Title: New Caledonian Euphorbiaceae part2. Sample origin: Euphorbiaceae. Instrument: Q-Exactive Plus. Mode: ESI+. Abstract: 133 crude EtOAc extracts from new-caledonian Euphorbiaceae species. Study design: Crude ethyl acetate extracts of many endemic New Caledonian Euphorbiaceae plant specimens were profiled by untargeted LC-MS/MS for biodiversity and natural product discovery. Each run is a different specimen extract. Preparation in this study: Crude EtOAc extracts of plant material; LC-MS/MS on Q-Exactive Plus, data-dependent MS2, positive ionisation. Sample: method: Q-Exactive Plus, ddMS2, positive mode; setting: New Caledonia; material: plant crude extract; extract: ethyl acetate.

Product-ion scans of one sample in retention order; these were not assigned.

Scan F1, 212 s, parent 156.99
53.9397 3
74.9380 15
78.9975 16
92.9484 5
97.0079 28
106.9921 98
110.0714 3
115.9642 52
125.0025 100
126.9554 5
133.9499 3
133.9745 8

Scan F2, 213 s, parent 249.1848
67.0547 27
69.0704 12
79.0546 25
81.0703 30
83.0860 14
91.0546 17
93.0702 58
95.0858 32
99.0806 7
105.0700 9
107.0858 38
109.1015 12
119.0855 18
121.1012 100
122.1047 7
133.1011 20
135.0805 9
135.1168 33
137.0958 17
147.1166 11
149.0955 12
151.1118 9
203.9375 14
208.9429 13
213.1632 9
226.9540 15
231.1740 15
249.1843 33

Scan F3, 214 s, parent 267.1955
55.0549 18
67.0548 44
69.0703 32
79.0546 26
81.0703 50
83.0860 62
91.0545 23
93.0702 46
95.0859 52
97.1014 10
105.0338 94
107.0857 40
109.1013 25
119.0857 46
121.1013 96
123.0805 28
131.0854 10
133.1009 69
135.1168 33
137.0959 100
147.1166 26
149.0959 19
151.1115 66
213.1633 35
227.0357 17
231.1745 20
245.0466 90
249.1851 31

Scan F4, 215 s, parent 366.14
131.0493 5
159.0416 100
160.0450 6
245.0473 21
351.1212 10

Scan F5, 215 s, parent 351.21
55.0550 3
79.0218 3
105.0334 3
111.0416 5
273.9243 4
301.1784 5
319.1878 100
319.2240 5
320.1908 19
327.1746 5
351.2149 37

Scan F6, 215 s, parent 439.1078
192.9949 8
194.9735 4
208.9898 6
223.0051 6
297.9921 7
313.0157 100
314.0190 14
353.0474 5
354.0538 4
360.0283 11
368.0349 5
383.0571 29
384.0632 8
399.0873 11
401.0682 6
416.0927 10

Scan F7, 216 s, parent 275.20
55.0549 20
67.0548 25
69.0704 23
79.0546 25
81.0703 66
83.0859 16
91.0546 49
93.0702 37
95.0860 34
105.0702 71
107.0856 35
109.0655 24
109.1014 22
117.0700 19
119.0857 65
121.1012 19
131.0856 25
133.1013 100
135.0806 16
135.1166 16
145.1008 31
147.1168 60
149.0963 22
159.1167 27
161.1324 20
208.8830 21
226.8931 15
275.2005 69

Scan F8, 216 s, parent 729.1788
105.0337 27
123.0441 14
131.0493 11
211.0213 100
341.0633 26

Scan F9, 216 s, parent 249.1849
67.0548 24
79.0547 29
81.0339 16
81.0704 22
83.0861 12
91.0544 15
93.0702 55
95.0858 24
105.0337 16
105.0701 7
107.0857 37
109.1012 11
115.0543 9
119.0855 13
121.1013 100
122.1043 9
131.0855 8
133.1011 16
135.1168 29
137.0960 13
147.1169 10
149.0960 10
203.9380 11
208.9426 11
213.1639 7
226.9543 11
231.1747 8
249.1844 26

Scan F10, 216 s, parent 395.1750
98.0967 100
99.0998 4
182.1538 15
311.1167 50
312.1193 6

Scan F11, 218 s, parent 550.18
147.0439 21
148.0476 3
187.0365 5
311.2937 5
341.1360 13
342.1382 5
359.1456 4
385.1256 100
386.1291 36
387.1314 5
403.1364 19
404.1399 8
550.1766 26

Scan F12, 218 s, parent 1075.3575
147.0439 4
341.1356 8
385.1255 54
386.1288 6
403.1362 9
549.1730 100
550.1763 19

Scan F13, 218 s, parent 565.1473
119.0492 15
147.0440 100
239.0232 6
311.2947 18
415.8221 3

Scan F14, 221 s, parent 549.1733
63.9316 42
63.9352 11
147.0442 20
187.0369 12
341.1360 15
359.1467 5
385.1261 100
386.1302 10
403.1356 37
404.1380 4
549.1740 72

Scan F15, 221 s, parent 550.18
147.0440 19
187.0366 19
341.1358 18
342.1387 5
359.1463 4
385.1259 100
386.1290 33
387.1306 5
403.1362 32
404.1384 11
550.1778 39

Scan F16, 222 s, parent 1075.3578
187.0368 4
341.1363 8
385.1258 40
386.1293 5
403.1366 11
549.1735 100
550.1771 19

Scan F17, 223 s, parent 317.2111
55.0550 29
83.0860 23
95.0859 92
107.0859 24
109.1015 36
119.0859 20
133.1011 31
145.1013 22
157.1011 34
159.1166 29
169.1012 56
171.1167 47
173.0963 21
183.1169 62
185.1324 40
187.1115 27
197.0961 41
197.1324 58
205.1225 20
211.1118 69
211.1474 37
215.1067 71
225.1274 24
229.1222 44
239.1792 41
253.1951 96
281.1898 100
299.2001 83

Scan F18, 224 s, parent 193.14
72.0449 4
100.0760 8
119.0493 100
120.0525 16
193.1416 12

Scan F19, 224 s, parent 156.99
53.9398 4
74.9381 18
78.9975 16
92.9485 5
97.0080 28
106.9922 97
110.0715 3
115.9643 66
125.0026 100
126.9555 5
133.9501 3
133.9746 10

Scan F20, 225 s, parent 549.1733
63.9623 100
147.0438 11
187.0364 7
221.8533 6
311.2924 30
341.1356 6
385.1247 61
403.1366 22
445.3955 7
549.1740 47

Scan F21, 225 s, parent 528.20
119.0492 10
147.0439 100
148.0472 15

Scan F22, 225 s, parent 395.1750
65.0369 5
98.0967 100
99.1001 4
182.1541 15
311.1166 57
312.1183 6
395.1755 4

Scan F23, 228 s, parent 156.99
53.9398 4
74.9380 18
78.9975 16
92.9484 5
97.0079 28
106.9921 99
110.0716 3
115.9642 65
125.0025 100
126.9554 5
133.9745 11

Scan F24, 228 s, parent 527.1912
64.0198 20
119.0494 3
147.0439 100
148.0472 9

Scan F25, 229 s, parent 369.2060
64.0176 15
91.0546 9
93.0701 9
105.0703 9
109.0650 24
117.0702 10
119.0853 10
125.0597 100
131.0854 13
133.1010 11
143.0854 11
145.1011 17
153.0545 73
155.0702 16
155.0856 8
157.1011 12
159.1165 10
169.1006 9
171.1167 12
183.1167 9
185.1322 13
187.1475 9
197.1323 15
211.1478 13
215.1422 9
305.1887 9
323.1987 10
351.1943 9

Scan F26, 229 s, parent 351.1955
91.0546 30
93.0705 33
109.0649 92
117.0699 39
119.0858 34
125.0597 94
131.0854 37
137.0596 30
143.0856 40
145.1010 65
153.0545 63
155.0854 48
157.1010 44
159.0804 52
159.1165 31
169.1013 38
171.1168 67
177.0909 31
183.1168 41
185.1323 40
189.1272 32
195.1161 28
197.1323 61
211.1479 100
305.1888 41
323.2000 48
333.1847 37
351.1937 99

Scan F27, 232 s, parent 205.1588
64.9541 4
69.0704 3
71.0497 16
81.0703 11
84.9601 4
93.0702 9
95.0858 18
105.0701 24
107.0858 11
109.1014 9
113.0962 16
113.9639 8
119.0857 8
121.1012 10
131.0856 11
135.1168 8
145.1011 20
147.1166 38
148.1200 6
149.0234 4
149.0957 4
149.1328 5
159.1165 5
161.1323 5
163.1482 5
187.1479 42
188.1504 5
205.1585 100

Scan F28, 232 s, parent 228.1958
55.0549 17
57.0705 7
67.0548 32
69.0704 25
81.0703 44
83.0860 41
85.0651 7
91.0543 4
93.0704 8
95.0859 100
96.0892 8
97.0651 8
97.1015 22
105.0701 7
107.0859 8
109.1014 59
111.0806 6
119.0857 11
121.1012 5
123.1164 9
133.1010 12
137.0959 6
147.1169 8
149.1319 5
151.1474 4
175.1481 21
210.1848 5
212.0653 9

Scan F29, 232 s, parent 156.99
53.9398 3
74.9380 19
78.9975 17
92.9485 5
97.0079 27
102.0916 4
106.9922 98
110.0715 3
115.9642 63
125.0026 100
126.9554 5
133.9746 11

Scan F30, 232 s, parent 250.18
55.0546 24
57.0705 23
67.0548 57
69.0702 32
79.0546 22
81.0704 83
83.0859 27
93.0702 45
95.0857 90
97.0653 11
107.0858 32
109.1014 70
119.0853 21
121.1015 46
123.1164 13
133.1010 31
135.1165 27
137.0961 11
145.1009 24
147.1162 28
185.9271 13
194.1167 25
203.9382 47
204.9284 30
208.9435 39
226.9306 13
226.9540 38
250.1769 100

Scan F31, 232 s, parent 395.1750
98.0967 100
99.1000 5
182.1538 15
311.1167 53
312.1203 7

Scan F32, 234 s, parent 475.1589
89.0601 1
105.0338 20
112.0386 1
123.0239 1
253.1581 1
281.1541 1
366.9081 1
475.1569 100

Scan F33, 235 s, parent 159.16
55.9351 80
57.0705 12
70.9584 5
72.9376 12
73.9454 7
76.9334 9
78.9975 3
88.9688 14
89.9403 7
90.9480 19
97.0079 6
102.0916 46
103.0948 4
105.9350 4
106.9921 15
107.9507 17
113.9638 8
114.9717 9
117.9349 9
117.9596 30
125.0025 15
125.9611 9
128.9507 100
135.9453 51
135.9693 5
146.9612 28
153.9558 16
159.1573 17

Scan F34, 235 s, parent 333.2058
95.0857 4
111.0806 10
135.1164 3
147.0800 4
160.0880 10
161.0952 3
163.0748 12
173.0958 11
187.1121 3
188.1194 18
190.1353 3
197.0958 22
201.1273 4
211.1105 4
212.1177 4
213.1271 7
214.1334 5
267.1739 64
268.1776 11
282.1967 8
285.1853 20
286.1871 3
286.8539 5
300.2079 100
301.2105 21
333.2019 13

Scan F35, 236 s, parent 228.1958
55.0549 17
57.0704 5
67.0548 31
69.0704 22
71.0495 4
79.0546 5
81.0703 48
83.0860 39
85.0655 5
91.0544 4
93.0702 10
95.0859 100
96.0892 7
97.0651 5
97.1015 25
105.0701 5
107.0857 5
109.1014 60
111.0806 7
119.0856 11
123.1169 10
133.1013 14
135.1169 4
137.0961 4
147.1165 7
151.1480 5
175.1481 18
210.1845 5

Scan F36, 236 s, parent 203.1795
55.0548 4
67.0548 6
69.0703 7
81.0703 26
84.9601 40
91.0545 7
93.0703 15
95.0858 53
102.9704 4
105.0701 27
107.0857 31
109.1013 43
116.9516 5
119.0856 44
120.0891 4
121.1013 20
123.1167 9
133.1011 36
135.1167 5
145.1013 4
147.1166 62
148.1201 5
159.1168 4
161.1323 30
162.9733 11
175.1483 17
180.9840 9
203.1792 100

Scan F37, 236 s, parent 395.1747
98.0967 100
99.1001 4
182.1538 16
311.1167 53
312.1197 6

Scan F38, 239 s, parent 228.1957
55.0548 21
57.0703 8
67.0548 40
69.0704 33
81.0703 54
83.0860 49
85.1016 6
88.0762 7
93.0703 11
95.0858 100
97.1014 22
105.0701 6
107.0856 9
109.1015 77
111.0807 7
119.0854 19
123.0807 5
133.1011 30
135.1166 5
142.9503 19
147.1162 5
163.9399 7
171.1158 6
175.1478 21
181.9507 5
198.9190 6
204.9290 7
212.0650 10

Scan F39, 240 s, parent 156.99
53.9397 3
74.9380 20
78.9975 16
92.9484 6
97.0079 28
102.0916 6
106.9921 98
110.0715 4
115.9642 71
125.0025 100
126.9554 6
133.9745 11

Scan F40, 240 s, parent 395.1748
98.0967 100
99.1002 4
182.1537 21
311.1167 49
312.1198 7

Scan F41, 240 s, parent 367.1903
64.9279 22
91.0546 12
105.0702 11
109.0650 23
117.0700 14
125.0597 100
131.0856 15
141.0696 12
143.0858 27
145.1010 17
153.0544 65
155.0705 12
155.0855 52
157.1011 19
159.0808 11
159.1165 14
169.1010 31
173.0964 11
181.1013 15
183.1166 14
185.1320 12
187.1115 16
195.1163 13
209.1328 11
227.1429 17
303.1742 11
321.1839 15
349.1781 15

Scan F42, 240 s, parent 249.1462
80.0235 6
93.0701 4
95.0856 5
109.1014 5
119.0856 4
121.1010 4
133.1012 4
175.1089 13
203.9393 8
208.9436 9
217.1196 100
218.1231 11
226.9537 10
249.1470 6

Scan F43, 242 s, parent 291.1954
55.0549 21
57.0342 32
67.0548 23
79.0546 29
81.0704 48
83.0861 17
91.0546 19
93.0703 30
95.0858 20
97.1015 21
105.0701 26
107.0858 31
109.0650 39
117.0701 27
119.0857 51
121.0649 17
125.0963 15
131.0855 35
135.0804 100
143.0854 19
145.1010 39
147.0803 41
149.0959 21
157.1009 17
161.0960 22
217.1588 21
273.1850 19
291.1947 20

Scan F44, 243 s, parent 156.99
74.9380 21
78.9975 17
92.9484 6
97.0079 28
102.0916 4
106.9922 98
110.0715 3
115.9642 71
125.0026 100
126.9555 5
133.9746 11

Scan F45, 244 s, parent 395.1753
98.0967 100
99.1003 5
182.1538 17
294.0898 4
311.1168 56
312.1324 14
395.1783 4

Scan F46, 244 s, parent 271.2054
71.0496 22
81.0703 27
95.0859 44
105.0698 25
107.0856 25
109.0649 30
109.1015 28
119.0856 48
121.1013 29
131.0855 21
133.1013 29
135.1167 17
145.1011 36
147.1164 22
149.0962 17
157.1012 29
159.1164 39
161.1327 16
171.1167 24
173.1325 18
187.1479 17
197.1325 24
201.1633 18
211.1480 18
213.0909 25
213.1635 54
253.1951 41
271.2062 100

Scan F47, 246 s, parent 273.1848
57.0342 21
67.0548 17
69.0705 29
79.0217 16
81.0704 18
83.0859 24
93.0703 18
95.0859 20
109.0649 39
117.0699 29
119.0855 23
121.1014 16
131.0855 32
133.1012 15
143.0856 22
145.1010 71
147.0801 22
157.1012 52
159.1167 33
161.0960 39
171.1168 25
175.1120 15
185.1324 15
203.1065 71
213.1636 58
217.1224 21
231.1740 58
273.1848 100

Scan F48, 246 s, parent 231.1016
143.0857 4
145.0649 4
157.1010 9
167.0854 3
170.0725 17
171.0803 100
172.0839 12
185.0960 83
186.0993 12
189.0908 28
190.0942 4
213.0909 6
226.9538 3
231.1015 11

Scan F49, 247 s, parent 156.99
53.9397 3
74.9380 20
78.9975 17
92.9485 6
97.0079 27
102.0916 3
106.9922 98
110.0714 4
115.9642 67
125.0026 100
126.9555 5
133.9746 11

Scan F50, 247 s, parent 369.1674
54.9767 6
60.0812 6
81.0704 9
106.0651 8
123.0703 6
136.1652 7
155.1904 7
223.2448 6
369.1657 100

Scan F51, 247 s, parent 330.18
191.0703 15
199.1116 100
200.1169 39
201.1238 10
211.1117 19
213.1268 11
223.1117 18
224.1192 55
225.1236 28
227.1063 14
239.1068 15
240.1136 22
241.1218 46
241.1587 20
242.1257 16
265.1585 29
266.1617 18
269.1536 30
275.1425 14
283.1687 56
284.1722 29
293.1533 49
294.1568 22
300.0862 68
301.0898 11
311.1635 29
312.1667 12
330.1762 17
